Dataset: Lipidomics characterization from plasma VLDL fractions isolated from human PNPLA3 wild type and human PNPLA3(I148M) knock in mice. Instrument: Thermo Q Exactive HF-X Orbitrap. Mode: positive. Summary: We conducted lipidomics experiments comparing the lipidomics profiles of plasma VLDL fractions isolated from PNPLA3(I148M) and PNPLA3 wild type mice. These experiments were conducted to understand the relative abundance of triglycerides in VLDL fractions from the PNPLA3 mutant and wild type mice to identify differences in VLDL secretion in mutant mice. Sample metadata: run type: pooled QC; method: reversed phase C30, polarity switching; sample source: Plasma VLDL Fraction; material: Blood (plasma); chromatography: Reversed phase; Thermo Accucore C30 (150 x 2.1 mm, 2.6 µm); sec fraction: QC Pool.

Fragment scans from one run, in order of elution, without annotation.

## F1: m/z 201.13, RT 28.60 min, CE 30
53.84(86.3%)
60.16(83.4%)
60.20(98.7%)
65.15(82.7%)
65.23(83.3%)
65.79(76.7%)
73.78(100.0%)
76.99(83.3%)
92.43(99.8%)
93.27(84.0%)
102.10(92.8%)
114.14(91.1%)
119.99(92.0%)
155.71(88.5%)
191.26(82.0%)
199.07(83.5%)

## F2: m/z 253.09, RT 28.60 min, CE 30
57.49(49.9%)
60.85(53.4%)
63.99(66.0%)
68.53(59.7%)
73.77(57.7%)
74.55(71.1%)
81.23(65.2%)
89.12(54.2%)
114.64(57.4%)
124.27(64.4%)
173.66(59.2%)
224.20(61.0%)
224.22(100.0%)
224.24(62.5%)
242.32(60.4%)

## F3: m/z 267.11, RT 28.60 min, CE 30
50.10(13.5%)
50.15(12.4%)
53.02(15.2%)
60.33(13.9%)
62.98(14.6%)
62.99(12.9%)
68.19(15.3%)
68.20(19.8%)
68.21(25.1%)
68.25(15.1%)
68.29(15.5%)
71.13(17.3%)
71.23(16.7%)
74.25(15.0%)
100.03(13.5%)
133.63(14.4%)
183.74(13.4%)
221.10(100.0%)
237.28(17.2%)

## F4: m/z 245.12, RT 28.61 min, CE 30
60.47(56.3%)
62.94(59.6%)
65.67(55.4%)
66.68(64.2%)
68.18(57.0%)
71.01(60.2%)
72.11(56.7%)
80.83(56.8%)
87.71(56.1%)
88.52(55.3%)
92.76(61.3%)
99.29(75.7%)
103.40(56.1%)
126.01(67.2%)
149.64(61.2%)
174.59(62.3%)
192.56(72.3%)
225.57(73.1%)
225.58(100.0%)

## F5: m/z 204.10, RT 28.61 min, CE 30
56.49(73.7%)
58.76(70.3%)
60.46(100.0%)
67.05(68.3%)
74.72(71.8%)
80.65(65.5%)
87.21(70.1%)
90.73(62.6%)
107.63(71.1%)
122.41(68.8%)

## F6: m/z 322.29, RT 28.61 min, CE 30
66.44(22.5%)
75.73(24.6%)
77.39(34.8%)
84.04(23.2%)
91.07(21.8%)
111.14(26.6%)
174.03(21.4%)
175.43(20.1%)
188.28(22.7%)
222.59(100.0%)
301.49(31.1%)

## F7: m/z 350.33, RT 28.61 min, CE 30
51.79(21.7%)
52.15(25.5%)
58.91(22.9%)
62.85(29.0%)
62.88(24.2%)
62.90(21.4%)
76.61(22.1%)
102.11(25.0%)
103.05(24.8%)
146.91(25.1%)
195.19(25.0%)
223.24(100.0%)
229.11(26.1%)
229.29(27.8%)
234.43(25.4%)
282.02(27.4%)
303.46(31.1%)
327.27(25.8%)

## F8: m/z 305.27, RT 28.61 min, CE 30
69.80(42.0%)
85.27(38.0%)
91.01(39.9%)
94.28(41.3%)
120.11(36.6%)
137.65(47.2%)
154.95(39.4%)
165.72(42.5%)
207.03(38.7%)
223.23(100.0%)
225.11(44.9%)
246.96(39.7%)
259.73(38.2%)
270.99(42.5%)
301.48(57.9%)

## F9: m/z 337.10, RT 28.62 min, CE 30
62.79(56.2%)
65.45(39.5%)
73.82(46.3%)
73.96(43.1%)
80.79(51.4%)
92.71(48.5%)
96.65(46.3%)
103.82(39.9%)
119.68(41.7%)
122.81(45.2%)
155.33(46.8%)
206.60(50.9%)
225.34(100.0%)
225.35(55.5%)
238.62(45.0%)
248.34(47.7%)
276.81(46.5%)
295.91(44.9%)
330.65(46.3%)

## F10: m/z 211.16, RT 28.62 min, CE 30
51.43(78.1%)
57.06(76.0%)
60.32(81.0%)
63.47(86.0%)
66.03(80.9%)
68.76(100.0%)
71.56(78.9%)
71.56(79.2%)
71.82(89.3%)
74.85(95.0%)
75.86(80.4%)
81.55(99.9%)
114.43(80.0%)
131.38(78.7%)
134.63(92.4%)
151.41(95.7%)
158.53(86.0%)
165.86(82.1%)
173.74(92.2%)
184.93(80.0%)

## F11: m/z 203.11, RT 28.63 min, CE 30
51.28(79.2%)
61.23(80.1%)
62.87(71.7%)
65.31(100.0%)
65.37(76.4%)
65.41(84.3%)
65.41(78.1%)
65.47(70.5%)
74.02(77.0%)
77.21(89.6%)
77.47(88.4%)
84.50(71.7%)
88.46(75.2%)
89.78(78.9%)
91.27(75.2%)
101.23(78.0%)
129.04(70.9%)
145.17(85.7%)
145.53(72.9%)
146.11(76.2%)
160.14(78.7%)

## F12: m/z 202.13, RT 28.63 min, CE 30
50.36(82.1%)
60.68(74.7%)
62.85(79.1%)
65.21(73.3%)
80.73(95.3%)
84.43(84.1%)
88.29(84.1%)
88.49(81.1%)
96.94(78.1%)
106.88(76.7%)
125.45(90.6%)
138.35(77.2%)
158.13(100.0%)
173.54(78.4%)
174.83(99.5%)

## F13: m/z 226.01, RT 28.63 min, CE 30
54.24(75.9%)
55.14(76.0%)
58.59(86.7%)
58.63(74.4%)
59.00(70.6%)
60.59(100.0%)
61.62(78.3%)
63.21(77.0%)
63.23(80.9%)
63.35(99.9%)
63.35(76.0%)
68.48(77.3%)
68.52(87.4%)
71.42(89.9%)
72.67(80.7%)
77.87(75.9%)
79.63(80.3%)
80.95(85.0%)
104.06(92.0%)
141.34(74.6%)
142.06(92.9%)

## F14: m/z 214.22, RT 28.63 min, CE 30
62.87(82.8%)
62.88(72.6%)
62.91(95.6%)
63.15(68.4%)
64.07(66.9%)
64.71(66.4%)
65.41(100.0%)
65.51(83.6%)
65.51(66.1%)
68.18(77.6%)
79.15(66.7%)
91.07(71.8%)
92.82(70.1%)
93.06(71.5%)
97.57(78.2%)
108.46(70.3%)
120.77(76.4%)
135.36(82.5%)
139.76(84.4%)
153.30(82.1%)
172.03(90.2%)
180.14(65.2%)

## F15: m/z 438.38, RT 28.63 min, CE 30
60.44(46.2%)
65.32(53.4%)
68.03(50.8%)
68.03(50.8%)
68.08(45.8%)
70.89(63.6%)
70.91(58.4%)
70.91(50.5%)
77.24(54.1%)
92.62(44.8%)
102.11(49.0%)
120.42(45.1%)
137.40(46.5%)
141.04(46.3%)
149.48(42.6%)
204.40(55.1%)
207.89(43.2%)
223.40(100.0%)
301.49(62.7%)
344.44(44.0%)
434.54(43.2%)
434.72(49.3%)

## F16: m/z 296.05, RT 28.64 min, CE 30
58.83(79.5%)
65.19(68.9%)
65.22(70.0%)
65.24(85.9%)
65.28(100.0%)
68.04(96.9%)
70.90(82.5%)
73.77(83.4%)
73.95(74.4%)
77.23(72.6%)
80.49(70.2%)
80.62(75.1%)
83.82(68.1%)
91.49(75.7%)
104.12(78.0%)
106.10(92.4%)
108.52(84.3%)
114.57(76.3%)
180.44(89.3%)
273.72(83.3%)

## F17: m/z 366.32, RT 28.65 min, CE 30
62.95(14.4%)
63.00(17.5%)
63.00(14.3%)
65.48(17.3%)
68.23(18.2%)
68.30(16.7%)
74.13(15.6%)
77.16(17.5%)
87.93(16.7%)
121.91(16.3%)
125.15(17.1%)
138.92(18.6%)
145.00(16.1%)
195.09(16.6%)
221.58(100.0%)
301.48(24.1%)
301.50(24.1%)
324.56(16.8%)

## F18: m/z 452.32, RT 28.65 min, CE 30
51.12(21.1%)
55.04(23.8%)
62.88(23.0%)
64.00(21.4%)
67.79(22.9%)
68.02(26.4%)
68.02(24.0%)
68.14(22.5%)
81.40(21.7%)
84.33(20.2%)
92.44(23.6%)
93.84(24.0%)
98.23(22.4%)
107.58(23.2%)
126.31(21.4%)
173.35(25.7%)
179.35(25.1%)
221.95(23.4%)
222.86(31.9%)
222.87(100.0%)
340.84(28.2%)
365.38(25.7%)

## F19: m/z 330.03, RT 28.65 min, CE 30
50.20(50.6%)
58.66(45.3%)
58.77(55.5%)
59.19(48.6%)
59.23(41.6%)
61.04(51.7%)
68.28(48.2%)
68.58(53.6%)
69.83(43.3%)
74.78(50.5%)
81.39(64.2%)
93.41(48.3%)
141.44(51.0%)
222.86(100.0%)
222.88(56.9%)
225.11(63.4%)
229.20(60.3%)
320.16(59.2%)
321.41(60.4%)

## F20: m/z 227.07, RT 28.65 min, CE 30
50.89(17.2%)
60.46(20.6%)
65.36(22.4%)
68.04(23.0%)
68.14(25.1%)
84.33(21.2%)
90.09(18.4%)
141.97(22.6%)
142.30(23.0%)
171.91(20.2%)
174.58(24.1%)
182.16(19.6%)
187.60(18.8%)
195.23(19.4%)
222.42(100.0%)
225.27(20.8%)

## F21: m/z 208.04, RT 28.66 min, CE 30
52.62(80.2%)
53.94(78.8%)
54.15(84.6%)
57.84(97.3%)
65.19(79.2%)
65.23(94.9%)
73.85(100.0%)
73.94(97.7%)
74.61(99.8%)
84.08(89.3%)
86.77(81.8%)
103.39(73.5%)
120.72(96.0%)
147.63(85.4%)
157.28(80.2%)
162.58(88.8%)
173.43(84.4%)
174.59(90.8%)

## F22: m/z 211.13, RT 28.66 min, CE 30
54.56(61.4%)
57.14(59.7%)
60.23(60.1%)
61.01(66.9%)
71.37(71.9%)
74.89(57.8%)
81.36(100.0%)
86.21(64.0%)
119.38(60.4%)
126.40(64.1%)

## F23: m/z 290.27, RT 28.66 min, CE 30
57.24(45.6%)
63.28(45.2%)
68.72(54.2%)
68.77(51.1%)
71.68(49.7%)
74.96(45.4%)
76.41(42.3%)
81.73(39.3%)
82.35(43.7%)
82.39(48.4%)
87.10(49.7%)
111.25(44.8%)
112.42(46.5%)
115.25(57.0%)
196.09(44.1%)
223.46(45.3%)
223.48(100.0%)
225.20(42.6%)
262.55(48.6%)
264.85(44.4%)
265.01(44.1%)

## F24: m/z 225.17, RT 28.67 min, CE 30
55.98(42.5%)
62.86(52.6%)
62.91(44.6%)
65.36(54.6%)
65.49(39.9%)
65.51(43.0%)
68.16(54.3%)
70.04(43.6%)
85.53(38.8%)
92.81(42.2%)
106.58(41.9%)
113.36(46.7%)
124.29(47.4%)
128.61(38.5%)
138.67(44.6%)
167.60(45.6%)
205.82(39.2%)
225.41(100.0%)

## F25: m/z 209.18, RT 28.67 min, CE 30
54.62(90.7%)
60.12(87.1%)
63.27(96.5%)
63.28(97.6%)
63.78(87.6%)
73.76(100.0%)
74.58(96.0%)
111.83(89.6%)

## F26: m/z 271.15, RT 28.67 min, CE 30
52.70(14.7%)
60.46(12.1%)
62.96(12.8%)
63.03(13.4%)
65.53(12.5%)
68.08(14.0%)
68.26(15.0%)
74.11(12.4%)
74.11(15.8%)
74.20(13.3%)
92.88(15.2%)
97.28(17.5%)
161.35(12.4%)
206.36(15.6%)
220.95(100.0%)

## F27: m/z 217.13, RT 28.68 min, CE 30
59.38(79.6%)
62.73(94.1%)
62.86(89.1%)
62.91(93.3%)
65.51(89.2%)
69.75(92.5%)
72.24(84.5%)
76.17(87.4%)
76.94(100.0%)
81.23(79.9%)
119.72(94.4%)
200.00(90.5%)

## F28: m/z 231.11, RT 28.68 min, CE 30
51.53(59.6%)
53.02(59.4%)
53.26(52.5%)
55.78(57.1%)
58.94(70.8%)
64.38(58.5%)
91.19(56.1%)
112.66(54.8%)
115.21(65.6%)
143.69(70.4%)
188.83(66.2%)
224.76(100.0%)
224.78(82.5%)
225.12(73.7%)

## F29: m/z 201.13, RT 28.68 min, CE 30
60.55(75.6%)
62.83(100.0%)
62.88(83.5%)
65.34(93.4%)
65.49(88.1%)
68.19(93.4%)
70.98(86.3%)
74.12(87.6%)
84.58(92.8%)
93.64(75.3%)
96.96(73.2%)
98.59(81.5%)
110.76(79.0%)
113.63(69.9%)
121.75(70.5%)
125.73(73.5%)
131.14(86.7%)
132.33(79.2%)
143.59(87.8%)
145.97(86.9%)
159.91(88.5%)

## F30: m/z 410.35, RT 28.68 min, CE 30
55.73(39.9%)
62.76(43.7%)
65.48(39.7%)
65.52(38.2%)
68.05(45.3%)
68.13(45.5%)
68.18(45.0%)
80.74(36.5%)
93.57(41.7%)
95.79(45.4%)
102.81(45.5%)
131.15(45.4%)
135.08(38.2%)
173.30(39.7%)
199.27(43.3%)
199.59(48.5%)
200.20(41.3%)
222.15(100.0%)
222.17(79.2%)
240.98(44.9%)
301.49(88.1%)
358.07(50.8%)

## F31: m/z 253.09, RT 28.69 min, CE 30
52.26(20.0%)
57.61(22.6%)
64.92(21.9%)
65.28(25.7%)
65.46(21.2%)
65.98(23.4%)
70.88(28.1%)
70.91(26.8%)
73.95(35.7%)
77.20(30.1%)
84.40(22.4%)
85.51(25.7%)
88.24(32.1%)
133.12(23.2%)
142.22(26.3%)
223.94(100.0%)

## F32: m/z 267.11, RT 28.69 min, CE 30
56.50(61.5%)
57.90(64.4%)
58.66(70.4%)
63.45(64.7%)
74.57(61.4%)
74.66(63.9%)
79.00(64.2%)
79.59(66.1%)
81.49(59.8%)
85.15(58.9%)
88.86(63.4%)
118.83(63.8%)
153.39(66.7%)
153.87(69.0%)
185.61(69.5%)
207.07(66.6%)
212.21(61.7%)
217.88(73.6%)
223.92(66.0%)
223.94(85.4%)
225.11(97.4%)
225.12(100.0%)

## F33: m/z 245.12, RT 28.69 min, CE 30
52.41(40.0%)
53.36(31.7%)
56.52(33.9%)
57.08(31.7%)
57.42(36.7%)
60.47(38.8%)
62.86(41.2%)
62.87(35.9%)
65.39(46.0%)
65.40(42.9%)
68.09(51.7%)
68.11(38.4%)
74.01(35.0%)
77.26(47.4%)
84.46(34.6%)
86.37(38.8%)
99.98(42.5%)
102.57(34.4%)
180.85(35.8%)
225.30(38.5%)
225.57(100.0%)

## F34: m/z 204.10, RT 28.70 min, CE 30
53.07(77.0%)
58.18(85.2%)
60.71(70.3%)
62.99(89.4%)
63.04(87.6%)
68.28(96.6%)
71.11(88.1%)
77.12(83.2%)
116.86(100.0%)
118.16(75.0%)
169.28(83.3%)
174.81(83.9%)
175.98(83.2%)

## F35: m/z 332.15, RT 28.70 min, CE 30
50.63(50.0%)
56.62(48.1%)
58.48(49.0%)
65.09(53.1%)
96.70(52.4%)
128.42(55.5%)
137.90(57.1%)
160.01(50.4%)
220.33(60.0%)
222.82(100.0%)
222.84(70.9%)
225.11(76.8%)
271.58(60.5%)
324.58(56.7%)

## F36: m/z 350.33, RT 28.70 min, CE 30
60.48(23.5%)
62.29(24.1%)
62.75(29.0%)
62.88(25.0%)
63.07(24.5%)
63.50(27.7%)
65.41(23.7%)
68.13(29.8%)
70.19(25.0%)
70.91(28.3%)
73.18(29.3%)
86.68(23.2%)
105.97(30.1%)
123.80(26.9%)
152.53(23.0%)
201.24(25.9%)
212.18(25.2%)
222.98(100.0%)
231.10(31.3%)
301.49(43.9%)
304.73(27.7%)
328.06(26.7%)

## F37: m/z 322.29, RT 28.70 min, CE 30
58.40(25.6%)
62.78(26.3%)
62.89(27.1%)
68.10(25.8%)
73.96(24.1%)
77.26(25.8%)
81.94(27.6%)
84.44(25.2%)
88.98(26.2%)
91.07(28.1%)
102.10(27.9%)
102.19(26.1%)
104.97(25.2%)
133.37(24.5%)
138.99(29.3%)
144.80(26.5%)
147.67(26.9%)
163.38(26.5%)
170.23(28.5%)
172.82(24.4%)
223.24(100.0%)
286.35(30.2%)

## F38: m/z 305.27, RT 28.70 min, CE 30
58.80(47.6%)
60.53(46.9%)
63.30(51.0%)
74.65(51.3%)
74.84(51.9%)
85.81(45.0%)
89.11(53.3%)
93.62(51.8%)
99.03(49.9%)
102.10(49.4%)
109.69(42.5%)
136.74(44.3%)
141.39(45.8%)
147.05(55.6%)
153.93(44.1%)
189.10(43.1%)
198.99(42.2%)
223.22(92.4%)
223.24(100.0%)
225.11(56.6%)
270.69(53.8%)
301.49(59.9%)

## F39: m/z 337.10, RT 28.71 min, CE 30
50.29(13.2%)
52.29(10.6%)
54.76(11.5%)
55.91(11.2%)
58.91(12.4%)
65.49(12.6%)
65.50(13.2%)
65.51(11.6%)
65.51(12.8%)
74.17(17.8%)
78.54(12.3%)
82.45(12.8%)
94.76(13.6%)
98.17(14.0%)
107.09(12.0%)
107.59(12.3%)
118.85(14.0%)
162.04(14.6%)
220.90(100.0%)
256.13(12.4%)
301.49(23.9%)
318.76(14.3%)

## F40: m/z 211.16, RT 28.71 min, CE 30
56.60(99.4%)
66.01(72.3%)
87.81(86.1%)
92.11(80.3%)
97.77(82.7%)
102.98(81.1%)
109.78(75.8%)
133.98(80.6%)
173.87(100.0%)

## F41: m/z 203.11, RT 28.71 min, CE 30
53.99(70.1%)
60.47(77.0%)
62.80(91.7%)
63.14(76.7%)
63.93(72.5%)
65.39(79.5%)
65.54(94.3%)
67.97(98.5%)
68.25(91.0%)
102.33(95.0%)
120.60(79.4%)
138.25(82.5%)
148.37(100.0%)
153.59(82.6%)
154.73(77.5%)
156.85(86.5%)
197.78(84.3%)

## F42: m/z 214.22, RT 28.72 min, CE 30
63.47(53.7%)
65.36(100.0%)
65.39(75.3%)
66.36(58.6%)
68.06(73.8%)
70.95(61.5%)
80.61(67.4%)
80.81(51.3%)
106.34(66.5%)
113.31(84.8%)
146.16(58.6%)
163.53(72.3%)
193.78(61.0%)

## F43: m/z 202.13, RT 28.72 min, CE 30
52.37(83.6%)
63.36(86.8%)
66.06(99.3%)
91.64(93.9%)
128.35(87.0%)
145.57(97.5%)
188.25(100.0%)
192.70(97.6%)

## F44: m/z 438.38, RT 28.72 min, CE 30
56.14(53.7%)
58.42(46.7%)
60.54(51.9%)
62.86(49.5%)
68.14(56.6%)
75.70(47.7%)
77.26(53.6%)
77.32(69.0%)
80.77(47.3%)
93.23(53.4%)
108.84(58.4%)
133.04(51.1%)
135.64(53.6%)
135.65(53.0%)
151.97(47.1%)
159.74(51.1%)
194.80(54.1%)
216.20(68.6%)
217.08(49.6%)
223.39(92.5%)
223.40(100.0%)
284.28(59.2%)

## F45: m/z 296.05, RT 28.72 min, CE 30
58.72(84.7%)
62.84(93.5%)
63.31(72.8%)
65.30(75.6%)
65.33(81.5%)
70.69(100.0%)
70.97(83.0%)
74.00(87.7%)
77.29(91.1%)
77.53(87.5%)
80.84(80.5%)
92.62(91.5%)
97.13(80.7%)
116.44(84.9%)
134.28(81.7%)
152.90(85.3%)
257.18(81.1%)
272.10(93.2%)

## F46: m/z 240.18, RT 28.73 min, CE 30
53.79(45.0%)
62.13(54.2%)
69.41(51.1%)
71.89(50.1%)
115.26(68.2%)
116.99(56.1%)
135.53(73.1%)
156.67(68.3%)
204.26(57.5%)
214.33(53.5%)
224.52(62.2%)
224.54(100.0%)
225.11(71.4%)
229.75(78.3%)
237.34(54.5%)

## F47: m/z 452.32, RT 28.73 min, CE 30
56.14(23.1%)
57.47(21.7%)
62.88(30.6%)
63.49(23.2%)
65.42(19.7%)
65.43(25.1%)
65.48(18.9%)
68.18(25.9%)
70.96(33.1%)
71.01(26.7%)
222.40(100.0%)
301.49(37.5%)
304.86(26.4%)
333.67(26.5%)

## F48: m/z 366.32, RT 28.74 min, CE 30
51.71(22.4%)
53.23(23.8%)
57.81(25.2%)
60.51(23.1%)
62.82(28.6%)
67.68(23.9%)
94.42(25.7%)
111.40(25.6%)
113.25(28.1%)
117.44(27.0%)
133.76(31.6%)
142.97(26.0%)
201.94(26.4%)
222.87(52.0%)
222.89(100.0%)
246.86(36.7%)
256.84(29.1%)
301.49(45.8%)
308.14(25.6%)
354.01(26.2%)
364.32(26.5%)

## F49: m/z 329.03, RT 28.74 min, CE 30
53.74(32.6%)
62.38(37.6%)
62.76(34.7%)
62.80(34.1%)
62.86(28.7%)
62.86(39.7%)
65.28(34.9%)
68.10(37.2%)
77.11(31.6%)
82.85(30.6%)
88.34(32.0%)
121.56(39.6%)
214.26(30.7%)
224.57(100.0%)
232.84(37.9%)
257.45(41.6%)
266.25(36.3%)

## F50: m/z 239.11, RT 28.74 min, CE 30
58.63(36.5%)
59.02(36.5%)
63.34(42.9%)
65.98(42.2%)
68.58(40.9%)
68.62(36.5%)
71.69(41.9%)
74.97(36.5%)
77.84(36.0%)
88.37(47.8%)
106.26(42.7%)
125.65(40.8%)
135.91(38.6%)
156.65(40.2%)
163.64(37.6%)
213.60(39.7%)
224.56(100.0%)

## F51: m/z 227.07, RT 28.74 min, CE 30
62.75(44.8%)
62.80(45.8%)
70.75(44.7%)
73.90(47.4%)
73.99(50.9%)
80.55(44.0%)
119.63(40.4%)
122.53(38.4%)
144.14(36.8%)
147.15(37.6%)
157.34(50.4%)
160.18(43.7%)
192.15(38.6%)
224.90(100.0%)
224.92(86.5%)

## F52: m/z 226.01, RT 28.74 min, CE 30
52.62(72.4%)
52.97(68.2%)
58.29(83.2%)
60.32(69.3%)
65.90(100.0%)
78.61(84.3%)
114.10(71.5%)
138.36(77.3%)
140.23(73.2%)
143.65(76.7%)
151.67(73.2%)
183.17(84.3%)
208.51(77.7%)

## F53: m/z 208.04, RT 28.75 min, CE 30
53.10(97.0%)
54.68(75.4%)
63.44(88.5%)
85.14(85.3%)
103.27(85.4%)
105.26(88.8%)
112.75(78.5%)
125.79(91.0%)
178.01(100.0%)
178.17(90.4%)
206.33(95.3%)

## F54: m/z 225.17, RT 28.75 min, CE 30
62.92(30.9%)
65.41(26.8%)
68.16(32.0%)
68.18(32.9%)
74.03(39.3%)
77.32(33.1%)
78.19(25.0%)
82.43(27.0%)
91.07(31.6%)
91.90(24.5%)
92.75(25.2%)
100.66(24.7%)
102.35(28.0%)
115.26(30.0%)
189.64(24.2%)
223.49(100.0%)

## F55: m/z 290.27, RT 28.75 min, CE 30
50.95(18.2%)
62.95(17.8%)
92.77(21.0%)
110.27(18.4%)
126.86(19.8%)
130.87(20.2%)
186.22(17.3%)
215.54(19.6%)
222.42(100.0%)

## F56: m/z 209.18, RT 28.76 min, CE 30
51.43(68.9%)
51.50(77.3%)
51.57(78.4%)
52.72(72.3%)
68.21(81.4%)
71.33(83.3%)
74.41(81.7%)
92.93(78.9%)
97.43(85.4%)
97.86(77.2%)
102.45(74.4%)
127.23(88.2%)
146.89(84.8%)
158.67(84.2%)
161.76(100.0%)
163.62(78.4%)
169.48(78.3%)
176.81(81.6%)

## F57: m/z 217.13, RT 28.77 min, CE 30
52.00(81.2%)
53.05(74.9%)
53.25(79.9%)
53.74(75.8%)
56.71(77.4%)
60.47(100.0%)
63.02(78.6%)
63.70(83.3%)
64.53(70.5%)
65.33(72.9%)
65.39(91.1%)
67.39(74.4%)
77.09(76.3%)
80.60(83.6%)
86.30(82.9%)
87.13(74.0%)
102.10(86.0%)
102.41(88.2%)
145.75(84.5%)
150.55(76.4%)

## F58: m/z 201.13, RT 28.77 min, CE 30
52.22(66.2%)
52.51(72.1%)
54.66(67.0%)
57.06(68.7%)
59.18(67.3%)
59.79(59.9%)
60.17(70.1%)
62.48(61.0%)
63.49(75.4%)
64.09(66.2%)
66.05(78.2%)
66.06(82.7%)
71.64(81.7%)
74.60(76.8%)
80.53(100.0%)
85.12(82.1%)
93.36(72.0%)
94.56(80.4%)
127.17(71.7%)
147.01(72.7%)
171.18(70.7%)

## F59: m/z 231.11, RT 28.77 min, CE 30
64.97(19.9%)
65.49(25.1%)
67.56(20.3%)
68.05(19.9%)
68.08(24.2%)
68.14(20.9%)
68.24(25.2%)
68.25(25.0%)
70.80(23.3%)
74.20(20.3%)
77.38(23.3%)
77.40(25.7%)
102.43(28.2%)
105.44(20.3%)
109.39(24.5%)
150.78(25.0%)
195.76(21.3%)
219.48(21.4%)
220.32(22.2%)
221.94(100.0%)

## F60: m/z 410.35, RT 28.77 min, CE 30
50.36(18.1%)
54.12(16.5%)
65.46(19.0%)
72.47(18.2%)
92.39(17.0%)
131.36(17.0%)
151.12(20.7%)
200.41(17.0%)
212.36(18.0%)
222.16(100.0%)
231.01(19.5%)
272.72(17.9%)
298.83(16.3%)
301.49(26.0%)
